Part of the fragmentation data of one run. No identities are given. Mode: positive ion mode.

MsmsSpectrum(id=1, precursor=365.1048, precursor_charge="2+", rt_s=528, mass=np.array([57.0700, 58.0734, 149.0228, 150.0266, 185.0418, 203.0522, 365.1042]), rel_int=np.array([8, 3, 4, 4, 42, 100, 97]))

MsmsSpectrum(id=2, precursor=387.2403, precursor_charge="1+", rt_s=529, mass=np.array([64.9774, 80.9479, 100.0283, 104.9923, 202.8747, 287.7750, 387.2398]), rel_int=np.array([22, 21, 12, 36, 11, 11, 100]))

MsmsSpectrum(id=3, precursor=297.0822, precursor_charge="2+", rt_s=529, mass=np.array([266.9984, 281.0500, 283.0298, 299.0610]), rel_int=np.array([4, 9, 19, 100]))

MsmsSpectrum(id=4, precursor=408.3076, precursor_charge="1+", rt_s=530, mass=np.array([57.0700, 61.0473, 81.0184, 94.0261, 113.0083, 172.9932, 250.1758, 266.1714]), rel_int=np.array([23, 20, 100, 62, 24, 45, 65, 28]))

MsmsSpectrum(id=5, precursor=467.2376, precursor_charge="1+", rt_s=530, mass=np.array([50.0490, 104.9920, 241.0483, 366.8313, 385.1824, 385.2333]), rel_int=np.array([5, 11, 6, 6, 12, 100]))

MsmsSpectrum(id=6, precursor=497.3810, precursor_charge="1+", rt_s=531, mass=np.array([71.7851, 91.9972, 92.5107, 103.3552, 341.0623, 497.3791]), rel_int=np.array([27, 43, 29, 30, 32, 100]))

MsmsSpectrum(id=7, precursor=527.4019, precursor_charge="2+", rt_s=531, mass=np.array([85.1009, 87.0439, 89.0595, 102.0672, 133.0856, 145.6674, 174.1654, 177.1118, 692.7042, 1040.9977]), rel_int=np.array([12, 16, 100, 16, 52, 8, 8, 35, 9, 10]))

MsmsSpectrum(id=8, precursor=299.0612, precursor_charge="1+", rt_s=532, mass=np.array([73.0465, 91.0572, 115.9043, 164.9209, 227.0414, 267.0182, 268.9961, 283.0481, 285.0275, 299.0617]), rel_int=np.array([9, 12, 6, 11, 11, 8, 22, 55, 100, 26]))

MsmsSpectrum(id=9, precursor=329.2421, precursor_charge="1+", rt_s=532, mass=np.array([62.0602, 98.9839, 123.0411, 137.0570, 164.9200, 174.9919, 181.0823, 197.0784, 255.1203, 329.2419]), rel_int=np.array([13, 100, 11, 7, 13, 10, 7, 9, 11, 51]))

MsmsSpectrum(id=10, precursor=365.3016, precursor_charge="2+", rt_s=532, mass=np.array([57.0700, 58.0734, 149.0232, 150.0266, 151.0286, 185.0417, 203.0522, 365.3018]), rel_int=np.array([11, 4, 6, 6, 3, 45, 100, 7]))

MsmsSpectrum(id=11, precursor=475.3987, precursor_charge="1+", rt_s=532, mass=np.array([107.9244, 114.8656, 123.0407, 138.0403, 144.1332, 171.0143, 198.1467, 239.1135]), rel_int=np.array([66, 73, 88, 59, 71, 100, 63, 100]))

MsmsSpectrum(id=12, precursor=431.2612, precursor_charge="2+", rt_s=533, mass=np.array([74.9993, 82.9358, 98.9840, 131.0305, 208.9534, 215.3522, 224.2823, 295.9693, 352.2315, 366.7107]), rel_int=np.array([6, 6, 100, 6, 15, 9, 7, 6, 7, 7]))

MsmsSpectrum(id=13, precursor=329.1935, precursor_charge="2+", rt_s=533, mass=np.array([77.7938, 98.9840, 123.0415, 164.9202, 168.4197, 174.9921, 183.0610, 197.0782, 255.1206, 313.5751]), rel_int=np.array([6, 100, 18, 13, 7, 7, 7, 12, 15, 7]))

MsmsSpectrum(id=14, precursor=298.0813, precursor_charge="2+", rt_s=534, mass=np.array([267.9990, 282.0504, 284.0305, 300.0617]), rel_int=np.array([3, 10, 17, 100]))

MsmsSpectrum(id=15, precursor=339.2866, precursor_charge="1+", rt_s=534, mass=np.array([57.0698, 68.0021, 93.0695, 101.8510, 130.0800, 143.8814, 164.9199, 339.2855]), rel_int=np.array([11, 11, 12, 12, 13, 13, 24, 100]))

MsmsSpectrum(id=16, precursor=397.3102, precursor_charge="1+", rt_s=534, mass=np.array([52.9646, 80.9475, 95.0855, 189.0909, 272.7928, 308.9964, 330.9621, 379.3112, 397.3086]), rel_int=np.array([11, 13, 16, 53, 12, 11, 14, 40, 100]))

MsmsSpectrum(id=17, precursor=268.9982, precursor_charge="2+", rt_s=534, mass=np.array([62.9818, 104.9921, 186.9949]), rel_int=np.array([7, 100, 8]))

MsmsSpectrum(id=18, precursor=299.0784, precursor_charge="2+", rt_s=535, mass=np.array([283.0484, 285.0277, 301.0588]), rel_int=np.array([8, 20, 100]))

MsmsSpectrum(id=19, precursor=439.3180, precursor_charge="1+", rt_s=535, mass=np.array([62.9819, 114.1369, 122.0351, 273.0204, 274.0148, 295.2166, 357.1456, 421.3064, 425.4058, 439.3187]), rel_int=np.array([20, 10, 9, 10, 10, 10, 11, 36, 10, 100]))

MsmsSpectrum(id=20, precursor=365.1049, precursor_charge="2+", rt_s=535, mass=np.array([57.0700, 185.0418, 203.0522, 365.1043]), rel_int=np.array([5, 42, 96, 100]))

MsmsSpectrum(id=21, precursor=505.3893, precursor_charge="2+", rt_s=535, mass=np.array([71.0854, 85.1011, 87.0441, 89.0596, 102.0672, 133.0856, 177.1117, 665.1519, 697.0093, 697.8043]), rel_int=np.array([11, 13, 11, 100, 22, 53, 16, 10, 10, 13]))

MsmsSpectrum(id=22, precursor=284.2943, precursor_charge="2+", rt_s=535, mass=np.array([57.0699, 69.0698, 71.0856, 81.0697, 88.0754, 121.1021, 164.9201, 284.2944, 286.0280, 302.0598]), rel_int=np.array([3, 2, 2, 2, 4, 2, 3, 100, 6, 24]))

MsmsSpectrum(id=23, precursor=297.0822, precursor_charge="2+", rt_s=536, mass=np.array([91.0572, 266.9981, 281.0501, 283.0297, 299.0609]), rel_int=np.array([3, 4, 12, 20, 100]))

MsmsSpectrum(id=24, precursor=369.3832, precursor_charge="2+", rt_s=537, mass=np.array([324.3253, 369.3833]), rel_int=np.array([100, 50]))

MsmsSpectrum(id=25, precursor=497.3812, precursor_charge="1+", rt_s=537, mass=np.array([61.9532, 89.0592, 123.9881, 242.0134, 372.1711, 480.7607, 497.3801]), rel_int=np.array([30, 35, 32, 36, 39, 50, 100]))

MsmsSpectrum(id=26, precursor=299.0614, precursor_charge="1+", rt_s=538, mass=np.array([73.0468, 80.9474, 91.0569, 164.9209, 227.0395, 267.0166, 268.9958, 283.0482, 285.0275, 299.0625]), rel_int=np.array([6, 7, 8, 7, 14, 6, 19, 44, 100, 26]))

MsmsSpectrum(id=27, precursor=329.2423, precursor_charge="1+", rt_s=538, mass=np.array([73.0628, 98.9839, 123.0412, 137.0571, 174.9921, 197.0788, 329.2411]), rel_int=np.array([5, 100, 11, 6, 10, 10, 38]))

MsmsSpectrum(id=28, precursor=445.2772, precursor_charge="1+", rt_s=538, mass=np.array([60.0557, 178.0862, 198.8759, 243.0340, 332.2172, 406.8299]), rel_int=np.array([100, 12, 12, 10, 12, 12]))

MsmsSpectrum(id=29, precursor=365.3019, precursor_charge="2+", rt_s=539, mass=np.array([57.0701, 149.0231, 150.0263, 185.0417, 203.0521, 365.3024]), rel_int=np.array([4, 3, 4, 43, 100, 4]))

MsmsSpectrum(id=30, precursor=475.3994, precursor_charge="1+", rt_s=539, mass=np.array([69.9372, 89.0597, 171.0132, 195.8241, 202.1451, 280.7755, 298.2865, 314.2684, 343.9041, 448.5229]), rel_int=np.array([36, 62, 100, 42, 38, 38, 45, 50, 43, 41]))

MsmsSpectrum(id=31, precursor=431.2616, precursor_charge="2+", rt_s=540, mass=np.array([72.2221, 80.7877, 98.9841, 102.9535, 109.1016, 149.9137, 164.3035, 174.0626, 236.7949, 272.0082]), rel_int=np.array([7, 7, 100, 7, 7, 8, 7, 8, 9, 8]))

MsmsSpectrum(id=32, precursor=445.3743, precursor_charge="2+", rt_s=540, mass=np.array([60.0558]), rel_int=np.array([100]))

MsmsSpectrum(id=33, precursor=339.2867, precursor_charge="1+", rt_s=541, mass=np.array([62.0870, 81.0700, 164.9201, 224.2621, 309.6843, 336.0822, 339.2850]), rel_int=np.array([21, 34, 52, 29, 30, 31, 100]))

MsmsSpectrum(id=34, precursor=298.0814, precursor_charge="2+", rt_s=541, mass=np.array([267.9987, 282.0507, 284.0303, 300.0617]), rel_int=np.array([3, 11, 19, 100]))

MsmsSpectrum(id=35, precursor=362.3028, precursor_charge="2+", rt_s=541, mass=np.array([59.2880, 86.0905, 89.1042, 96.5787, 107.2310, 198.2906, 214.7329, 272.6227, 317.1870, 362.3023]), rel_int=np.array([4, 4, 4, 4, 4, 4, 4, 4, 4, 100]))

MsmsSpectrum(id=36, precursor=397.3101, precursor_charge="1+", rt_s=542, mass=np.array([57.0698, 86.0927, 91.9909, 105.0523, 189.0910, 211.9624, 339.9138, 379.3095, 397.3147]), rel_int=np.array([18, 20, 19, 22, 28, 23, 23, 30, 100]))

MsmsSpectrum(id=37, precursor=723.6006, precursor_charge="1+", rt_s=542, mass=np.array([111.9328, 125.0550, 149.8743, 158.0243, 164.1241, 183.2038, 271.9777, 355.0485, 723.5984]), rel_int=np.array([5, 5, 5, 5, 5, 5, 8, 6, 100]))

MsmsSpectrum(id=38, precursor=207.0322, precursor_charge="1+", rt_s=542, mass=np.array([60.0557, 64.9774, 91.9922, 119.9203, 132.1148, 133.1015, 147.1170, 207.0324]), rel_int=np.array([73, 44, 35, 31, 38, 32, 42, 100]))

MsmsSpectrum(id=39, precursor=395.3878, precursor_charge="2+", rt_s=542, mass=np.array([69.0699, 71.0853, 83.0853, 95.0853, 97.1010, 109.1011, 111.1166, 123.1170, 137.1323, 151.1478]), rel_int=np.array([100, 23, 69, 44, 51, 70, 44, 41, 31, 37]))

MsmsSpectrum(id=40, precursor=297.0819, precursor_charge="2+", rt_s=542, mass=np.array([266.9981, 281.0503, 283.0298, 299.0610]), rel_int=np.array([4, 10, 21, 100]))

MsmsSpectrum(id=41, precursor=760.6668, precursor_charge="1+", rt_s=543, mass=np.array([59.0605, 60.0557]), rel_int=np.array([5, 100]))

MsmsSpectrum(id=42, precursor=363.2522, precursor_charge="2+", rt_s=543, mass=np.array([57.0700, 149.0231]), rel_int=np.array([74, 100]))

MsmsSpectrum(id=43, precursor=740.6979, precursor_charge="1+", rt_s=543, mass=np.array([59.0604, 60.0557, 91.9985, 100.1115, 381.3817, 448.0453, 645.6200]), rel_int=np.array([4, 100, 4, 5, 5, 3, 6]))

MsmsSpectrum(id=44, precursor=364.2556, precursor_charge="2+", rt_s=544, mass=np.array([57.0701, 58.0734, 81.3424, 149.0231, 150.0265, 164.9199, 203.0522]), rel_int=np.array([90, 24, 3, 100, 58, 3, 4]))

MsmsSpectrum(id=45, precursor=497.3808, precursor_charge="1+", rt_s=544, mass=np.array([77.9301, 80.0734, 100.9283, 103.9430, 446.1738, 484.6882, 497.3782]), rel_int=np.array([69, 79, 73, 76, 100, 93, 99]))

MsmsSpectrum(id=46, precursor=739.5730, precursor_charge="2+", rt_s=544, mass=np.array([57.5808, 59.0605, 128.7074, 130.2117, 227.8658, 250.9542, 403.1985, 478.7424, 739.5750, 745.0847]), rel_int=np.array([13, 67, 13, 13, 13, 14, 14, 15, 100, 15]))

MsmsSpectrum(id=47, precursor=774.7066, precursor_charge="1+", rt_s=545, mass=np.array([58.0650, 74.0963]), rel_int=np.array([3, 100]))

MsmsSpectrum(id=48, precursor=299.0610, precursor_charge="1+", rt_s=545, mass=np.array([86.1118, 91.0573, 225.0426, 227.0413, 264.2381, 268.9964, 281.0537, 283.0485, 285.0266, 299.0618]), rel_int=np.array([7, 15, 9, 9, 8, 21, 7, 57, 100, 44]))

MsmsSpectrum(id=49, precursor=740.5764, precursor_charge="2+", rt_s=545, mass=np.array([57.9162, 59.0604, 60.0558, 88.7421, 121.0229, 263.9083, 290.1982, 377.2574, 476.6637, 740.5766]), rel_int=np.array([4, 8, 100, 4, 4, 4, 4, 5, 5, 9]))

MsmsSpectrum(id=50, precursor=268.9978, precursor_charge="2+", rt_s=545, mass=np.array([62.9817, 104.9921, 186.9953]), rel_int=np.array([5, 100, 5]))

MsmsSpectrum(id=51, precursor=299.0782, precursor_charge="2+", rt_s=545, mass=np.array([268.9956, 283.0482, 285.0270, 301.0587]), rel_int=np.array([4, 8, 18, 100]))

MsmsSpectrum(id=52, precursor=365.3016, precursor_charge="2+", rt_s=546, mass=np.array([185.0419, 203.0523, 365.3015]), rel_int=np.array([42, 100, 3]))

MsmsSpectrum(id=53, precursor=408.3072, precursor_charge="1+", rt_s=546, mass=np.array([81.0183, 85.0771, 94.0260, 127.8280, 139.9518, 144.8998, 156.9979, 250.1771]), rel_int=np.array([100, 33, 63, 29, 27, 26, 40, 49]))

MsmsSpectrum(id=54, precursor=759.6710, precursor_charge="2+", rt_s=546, mass=np.array([59.0605, 94.3038, 109.9084, 111.4864, 172.2266, 189.8891, 204.8024, 379.5945, 449.7774, 696.6976]), rel_int=np.array([100, 4, 4, 4, 4, 4, 4, 4, 4, 6]))

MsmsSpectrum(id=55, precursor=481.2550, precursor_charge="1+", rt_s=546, mass=np.array([160.9759, 202.9078, 368.7091, 405.7135, 435.5244, 449.1017, 481.2546]), rel_int=np.array([18, 14, 17, 16, 18, 16, 100]))

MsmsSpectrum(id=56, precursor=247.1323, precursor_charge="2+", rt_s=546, mass=np.array([57.0700, 149.0231, 164.9199]), rel_int=np.array([100, 81, 3]))

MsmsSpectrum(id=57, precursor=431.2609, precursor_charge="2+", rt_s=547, mass=np.array([67.1807, 98.9840, 118.6678, 160.5407, 204.1823, 208.9520, 209.0775]), rel_int=np.array([8, 100, 8, 8, 7, 11, 8]))

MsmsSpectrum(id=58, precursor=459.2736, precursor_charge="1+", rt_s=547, mass=np.array([153.0037, 171.0137, 173.0103, 280.3417, 287.0998, 299.1489, 393.2432]), rel_int=np.array([25, 100, 51, 24, 24, 40, 22]))

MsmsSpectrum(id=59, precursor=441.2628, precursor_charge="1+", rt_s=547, mass=np.array([137.0082, 153.0033, 155.0188, 171.0138, 263.1284, 297.1339, 299.1491, 315.1461]), rel_int=np.array([4, 22, 20, 100, 9, 7, 18, 4]))

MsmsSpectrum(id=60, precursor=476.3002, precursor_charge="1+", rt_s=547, mass=np.array([153.0031, 155.0188, 171.0136, 263.1289, 281.1385, 297.1307, 299.1489, 366.1714, 459.2161, 459.2741]), rel_int=np.array([24, 21, 100, 8, 8, 9, 70, 7, 7, 88]))

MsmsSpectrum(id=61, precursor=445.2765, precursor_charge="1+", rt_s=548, mass=np.array([60.0557, 76.9175, 91.9915, 355.9589]), rel_int=np.array([100, 32, 69, 38]))

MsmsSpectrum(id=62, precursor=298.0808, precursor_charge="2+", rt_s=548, mass=np.array([267.9978, 282.0506, 284.0302, 300.0616]), rel_int=np.array([3, 10, 18, 100]))

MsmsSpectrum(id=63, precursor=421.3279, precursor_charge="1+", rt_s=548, mass=np.array([89.0596, 122.8437, 140.8942, 144.1334, 190.8153, 253.0105, 348.1066, 388.2430, 388.7346, 421.3279]), rel_int=np.array([14, 13, 13, 14, 14, 14, 16, 17, 16, 100]))

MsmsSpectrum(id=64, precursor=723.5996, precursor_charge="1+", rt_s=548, mass=np.array([104.1216, 135.0042, 185.1333, 234.9559, 245.1955, 257.2962, 283.3261, 348.3624, 515.4308, 723.5994]), rel_int=np.array([1, 1, 1, 1, 1, 1, 1, 1, 1, 100]))

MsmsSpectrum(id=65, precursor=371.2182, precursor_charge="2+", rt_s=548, mass=np.array([57.0698, 91.0574, 101.0593, 111.0442, 129.0545, 147.0652, 268.2615, 325.3289, 326.3316, 371.2156]), rel_int=np.array([29, 34, 26, 25, 44, 38, 28, 30, 86, 100]))

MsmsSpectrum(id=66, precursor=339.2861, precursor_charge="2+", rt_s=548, mass=np.array([69.0698, 81.0699, 109.1011, 164.9207, 174.4872, 245.8784, 247.2400, 311.5033, 318.9177, 339.2866]), rel_int=np.array([67, 76, 38, 47, 36, 36, 53, 37, 42, 100]))

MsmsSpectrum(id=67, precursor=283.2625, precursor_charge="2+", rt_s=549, mass=np.array([57.0700, 69.0699, 71.0854, 83.0854, 95.0854, 135.1167, 164.9201, 268.9961, 285.0280, 301.0587]), rel_int=np.array([5, 4, 4, 4, 4, 4, 4, 5, 27, 100]))

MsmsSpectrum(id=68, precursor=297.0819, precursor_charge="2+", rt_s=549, mass=np.array([266.9984, 281.0501, 283.0298, 299.0610]), rel_int=np.array([4, 10, 19, 100]))

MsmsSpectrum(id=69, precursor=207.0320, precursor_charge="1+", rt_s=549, mass=np.array([60.0556, 64.9666, 111.0442, 173.0305, 207.0322]), rel_int=np.array([81, 37, 42, 48, 100]))

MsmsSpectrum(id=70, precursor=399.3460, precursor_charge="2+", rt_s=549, mass=np.array([55.0544, 57.0699, 71.0854, 83.0487, 85.1009, 101.0596, 111.0440, 129.0543, 147.0648, 296.2950]), rel_int=np.array([15, 17, 18, 11, 7, 100, 92, 61, 27, 7]))

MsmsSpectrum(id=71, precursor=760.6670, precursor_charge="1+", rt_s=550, mass=np.array([59.0606, 60.0557]), rel_int=np.array([5, 100]))

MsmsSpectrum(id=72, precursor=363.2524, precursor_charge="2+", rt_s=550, mass=np.array([57.0700, 149.0231]), rel_int=np.array([84, 100]))

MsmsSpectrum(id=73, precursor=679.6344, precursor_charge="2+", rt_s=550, mass=np.array([100.1120, 109.7938, 117.1386, 143.8715, 254.6828, 364.3556, 380.3516, 381.3838, 397.3783, 661.6204]), rel_int=np.array([100, 8, 16, 9, 8, 17, 16, 62, 61, 46]))

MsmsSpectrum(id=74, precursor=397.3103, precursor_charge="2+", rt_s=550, mass=np.array([95.0860, 179.3305, 203.2708, 211.4785, 251.3303, 260.5046, 302.2863, 303.0128, 379.3129, 397.3115]), rel_int=np.array([27, 26, 31, 28, 32, 28, 27, 26, 31, 100]))

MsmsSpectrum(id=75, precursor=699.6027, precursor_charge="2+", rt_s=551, mass=np.array([105.0698, 117.0697, 122.0963, 131.0851, 355.2992, 384.3249, 400.3199, 401.3514, 417.3463, 681.5875]), rel_int=np.array([100, 16, 27, 21, 12, 77, 50, 27, 51, 18]))

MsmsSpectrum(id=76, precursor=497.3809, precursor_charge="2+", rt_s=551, mass=np.array([52.1873, 59.3491, 91.9921, 108.0038, 136.9186, 212.8195, 241.6958, 301.8859, 357.0893, 502.1550]), rel_int=np.array([54, 80, 100, 82, 79, 80, 80, 100, 88, 84]))

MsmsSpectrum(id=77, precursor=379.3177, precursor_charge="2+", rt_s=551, mass=np.array([57.0700, 71.0855, 95.7923, 111.9159, 149.0233, 251.0804, 282.2999, 308.1505, 329.1190, 379.3176]), rel_int=np.array([7, 5, 4, 4, 8, 5, 4, 7, 4, 100]))

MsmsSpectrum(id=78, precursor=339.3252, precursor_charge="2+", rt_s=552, mass=np.array([57.0700, 69.0699, 71.0855, 83.0853, 95.0853, 97.1010, 121.1008, 135.1165, 247.2421, 265.2519]), rel_int=np.array([100, 44, 53, 42, 37, 46, 39, 42, 56, 51]))

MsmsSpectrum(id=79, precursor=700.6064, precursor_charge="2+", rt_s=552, mass=np.array([105.0697, 106.0732, 122.0960, 131.0854, 384.3250, 385.3291, 400.3191, 401.3238, 417.3468, 418.3492]), rel_int=np.array([100, 24, 32, 17, 48, 49, 20, 27, 28, 39]))

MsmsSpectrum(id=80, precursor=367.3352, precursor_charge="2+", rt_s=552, mass=np.array([69.0699, 81.0697, 95.0853, 109.1010, 133.1010, 145.1009, 147.1166, 159.1165, 173.1323, 367.3351]), rel_int=np.array([18, 34, 29, 17, 30, 47, 30, 50, 17, 100]))

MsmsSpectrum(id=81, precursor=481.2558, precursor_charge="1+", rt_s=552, mass=np.array([56.0422, 75.8966, 77.9197, 143.8876, 168.9955, 328.2853, 399.2484, 481.2567]), rel_int=np.array([9, 11, 11, 12, 13, 15, 21, 100]))

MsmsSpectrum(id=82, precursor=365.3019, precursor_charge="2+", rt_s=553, mass=np.array([185.0418, 203.0522, 365.3012]), rel_int=np.array([43, 100, 5]))

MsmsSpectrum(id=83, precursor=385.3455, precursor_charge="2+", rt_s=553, mass=np.array([81.0697, 95.0852, 145.1007, 159.1166, 161.1319, 173.1325, 177.1274, 324.3253, 367.3353, 385.3433]), rel_int=np.array([23, 34, 25, 57, 34, 27, 20, 59, 100, 51]))

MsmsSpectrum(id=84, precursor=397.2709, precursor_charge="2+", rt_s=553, mass=np.array([52.0848, 55.2317, 69.9491, 72.3293, 101.2000, 111.8729, 164.9196, 174.3880, 234.3390, 274.5319]), rel_int=np.array([57, 58, 69, 59, 66, 66, 100, 60, 69, 68]))

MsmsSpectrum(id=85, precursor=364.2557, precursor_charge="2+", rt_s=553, mass=np.array([57.0700, 58.0734, 58.0759, 149.0231, 150.0264, 153.6965, 185.0405, 307.6630, 313.5204, 339.5438]), rel_int=np.array([100, 21, 6, 98, 54, 5, 4, 4, 5, 4]))

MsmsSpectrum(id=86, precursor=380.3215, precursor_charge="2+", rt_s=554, mass=np.array([50.4978, 63.3822, 84.3572, 106.4218, 116.5378, 128.2445, 142.3063, 158.6781, 356.2064, 380.3209]), rel_int=np.array([7, 7, 7, 8, 8, 7, 7, 7, 9, 100]))

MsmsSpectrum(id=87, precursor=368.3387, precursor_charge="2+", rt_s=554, mass=np.array([81.0697, 145.1013, 148.1202, 159.1170, 160.1203, 199.1483, 202.8407, 256.2115, 259.6120, 368.3398]), rel_int=np.array([31, 37, 20, 23, 25, 26, 17, 17, 16, 100]))

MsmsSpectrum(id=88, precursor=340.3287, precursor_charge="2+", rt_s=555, mass=np.array([57.0701, 69.0698, 71.0854, 83.0853, 85.1007, 95.0855, 97.1009, 121.1012, 248.2452, 266.2550]), rel_int=np.array([100, 51, 56, 30, 41, 52, 46, 33, 67, 53]))

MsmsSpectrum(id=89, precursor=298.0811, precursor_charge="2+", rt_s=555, mass=np.array([267.9990, 282.0509, 284.0305, 300.0618]), rel_int=np.array([3, 11, 19, 100]))

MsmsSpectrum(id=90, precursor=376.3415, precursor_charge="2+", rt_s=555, mass=np.array([57.0700, 85.1012, 89.0596, 95.0855, 111.8482, 152.0698, 341.3028]), rel_int=np.array([99, 52, 76, 85, 46, 50, 100]))

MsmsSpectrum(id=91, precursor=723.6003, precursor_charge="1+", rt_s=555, mass=np.array([55.0326, 67.9388, 85.1111, 135.0435, 267.1905, 723.5993]), rel_int=np.array([2, 2, 2, 2, 2, 100]))

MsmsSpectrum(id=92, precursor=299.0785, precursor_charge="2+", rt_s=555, mass=np.array([268.9963, 283.0490, 285.0281, 301.0588]), rel_int=np.array([3, 10, 18, 100]))

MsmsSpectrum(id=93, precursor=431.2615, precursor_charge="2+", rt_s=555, mass=np.array([74.9996, 89.4377, 91.9976, 98.9840, 107.4092, 208.9527, 215.3996, 317.2086, 371.1625, 451.5022]), rel_int=np.array([8, 6, 8, 100, 7, 13, 9, 7, 8, 8]))

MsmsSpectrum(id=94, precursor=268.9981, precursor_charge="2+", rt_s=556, mass=np.array([62.9818, 104.9921, 186.9953]), rel_int=np.array([4, 100, 8]))

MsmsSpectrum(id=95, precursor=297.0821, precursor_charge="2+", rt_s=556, mass=np.array([91.0572, 266.9982, 281.0502, 283.0299, 299.0611]), rel_int=np.array([3, 4, 10, 20, 100]))

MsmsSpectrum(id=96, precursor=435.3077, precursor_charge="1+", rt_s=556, mass=np.array([98.9840, 109.1007, 216.9823, 329.9511, 413.1853, 435.3072]), rel_int=np.array([92, 28, 24, 25, 27, 100]))

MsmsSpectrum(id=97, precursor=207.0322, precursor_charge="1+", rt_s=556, mass=np.array([60.0556, 62.9818, 187.7824, 189.1635, 207.0313]), rel_int=np.array([100, 42, 51, 52, 98]))

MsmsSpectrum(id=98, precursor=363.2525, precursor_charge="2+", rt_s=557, mass=np.array([57.0700, 149.0231]), rel_int=np.array([85, 100]))

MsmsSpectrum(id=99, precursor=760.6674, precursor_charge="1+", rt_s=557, mass=np.array([59.0605, 60.0558, 77.9103, 184.0734, 208.2426, 272.0119]), rel_int=np.array([4, 100, 4, 10, 4, 5]))

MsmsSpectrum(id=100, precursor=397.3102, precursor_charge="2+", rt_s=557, mass=np.array([70.1204, 96.8692, 100.7592, 111.8295, 112.7254, 124.9452, 202.7986, 222.8774, 283.0830, 298.0278]), rel_int=np.array([79, 89, 80, 76, 82, 82, 90, 100, 90, 93]))

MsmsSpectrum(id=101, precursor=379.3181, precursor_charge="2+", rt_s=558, mass=np.array([55.5544, 72.7718, 75.6846, 108.0066, 183.4567, 215.5048, 222.0397, 356.5719, 379.3175]), rel_int=np.array([4, 5, 5, 6, 6, 8, 6, 5, 100]))

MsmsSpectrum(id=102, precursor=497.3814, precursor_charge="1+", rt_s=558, mass=np.array([77.7270, 91.9915, 98.2635, 129.4611, 179.6711, 497.3768]), rel_int=np.array([31, 80, 38, 34, 41, 100]))

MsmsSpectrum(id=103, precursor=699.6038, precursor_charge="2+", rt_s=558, mass=np.array([105.0697, 117.0698, 122.0964, 131.0856, 337.4059, 348.7816, 384.3238, 400.3198, 401.3507, 417.3484]), rel_int=np.array([94, 24, 35, 23, 12, 12, 100, 43, 21, 55]))

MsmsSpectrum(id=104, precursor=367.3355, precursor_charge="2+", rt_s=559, mass=np.array([69.0697, 81.0699, 95.0852, 107.0853, 109.1012, 133.1012, 145.1012, 147.1165, 159.1162, 367.3351]), rel_int=np.array([18, 33, 18, 19, 16, 26, 35, 19, 37, 100]))

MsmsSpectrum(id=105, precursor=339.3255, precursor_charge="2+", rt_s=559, mass=np.array([57.0701, 69.0698, 71.0853, 81.0699, 83.0853, 95.0852, 97.1014, 121.1010, 135.1169, 247.2408]), rel_int=np.array([100, 50, 64, 56, 66, 53, 54, 44, 49, 50]))

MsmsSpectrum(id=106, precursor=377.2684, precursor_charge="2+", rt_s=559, mass=np.array([57.0701, 71.0855, 103.2156, 126.7084, 149.0232, 164.0703, 235.1254, 319.4548]), rel_int=np.array([69, 36, 3, 3, 100, 3, 3, 3]))

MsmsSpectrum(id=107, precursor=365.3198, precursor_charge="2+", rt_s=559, mass=np.array([157.1011, 159.1166, 185.0418, 203.0523, 365.3203]), rel_int=np.array([5, 5, 45, 100, 13]))

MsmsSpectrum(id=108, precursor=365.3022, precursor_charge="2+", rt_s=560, mass=np.array([157.1010, 159.1166, 185.0417, 203.0522]), rel_int=np.array([7, 6, 41, 100]))

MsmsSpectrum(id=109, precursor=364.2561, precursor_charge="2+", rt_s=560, mass=np.array([57.0700, 58.0734, 65.1877, 131.3124, 149.0231, 150.0264, 161.5035, 204.0085, 249.0995, 336.3259]), rel_int=np.array([100, 24, 4, 4, 95, 54, 4, 4, 5, 8]))

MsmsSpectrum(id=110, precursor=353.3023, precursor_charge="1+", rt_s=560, mass=np.array([55.0543, 89.0317, 95.0852, 97.1013, 115.0458, 223.1074, 353.3013]), rel_int=np.array([3, 4, 5, 5, 5, 4, 100]))

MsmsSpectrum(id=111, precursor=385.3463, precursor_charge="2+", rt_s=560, mass=np.array([81.0696, 95.0855, 109.1015, 159.1170, 161.1319, 173.1324, 287.1252, 324.3262, 367.3334, 385.3407]), rel_int=np.array([23, 35, 22, 48, 32, 27, 42, 100, 82, 40]))

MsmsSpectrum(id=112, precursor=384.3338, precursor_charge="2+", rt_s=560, mass=np.array([81.0698, 83.0852, 174.1361, 211.1478, 212.1516, 213.1621, 272.6719, 324.2774, 366.3228, 384.3329]), rel_int=np.array([44, 24, 21, 27, 33, 21, 20, 24, 98, 100]))

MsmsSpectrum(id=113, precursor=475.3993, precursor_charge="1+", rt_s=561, mass=np.array([62.4245, 97.2608, 100.2839, 106.8209, 107.2797, 128.3120, 134.1643, 154.6216, 155.0186, 171.0136]), rel_int=np.array([30, 27, 30, 31, 31, 30, 34, 34, 40, 100]))

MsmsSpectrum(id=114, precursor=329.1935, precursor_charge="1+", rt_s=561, mass=np.array([96.0915, 98.9839, 123.0411, 164.9206, 174.9926, 181.0827, 182.9993, 183.0626, 197.0789, 255.1205]), rel_int=np.array([6, 100, 8, 10, 6, 6, 8, 8, 11, 7]))

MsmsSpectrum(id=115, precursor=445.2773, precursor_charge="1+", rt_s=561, mass=np.array([89.0596, 90.9849, 98.0036, 167.0544]), rel_int=np.array([86, 78, 100, 97]))

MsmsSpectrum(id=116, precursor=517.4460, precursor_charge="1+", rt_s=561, mass=np.array([74.6218, 77.3224, 80.8108, 134.5577, 142.6593, 166.0493, 203.2666, 231.3368, 271.9917, 342.5015]), rel_int=np.array([85, 94, 84, 85, 100, 84, 87, 92, 94, 92]))

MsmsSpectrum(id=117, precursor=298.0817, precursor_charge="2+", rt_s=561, mass=np.array([282.0507, 284.0303, 300.0617]), rel_int=np.array([10, 18, 100]))

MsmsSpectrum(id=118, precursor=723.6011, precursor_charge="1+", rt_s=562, mass=np.array([81.9108, 134.8315, 180.2336, 209.2160, 217.8584, 311.9758, 483.1798, 552.8440, 723.5993]), rel_int=np.array([3, 3, 3, 3, 3, 3, 3, 3, 100]))

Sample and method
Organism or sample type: Homo sapiens
MS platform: Thermo Q Exactive Orbitrap
Run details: time: 24 hours; genotype: wild type; treatment: 13C3 serine tracer; method: reversed phase C18, positive mode; material: lung cancer cells; strain: A549
Dataset: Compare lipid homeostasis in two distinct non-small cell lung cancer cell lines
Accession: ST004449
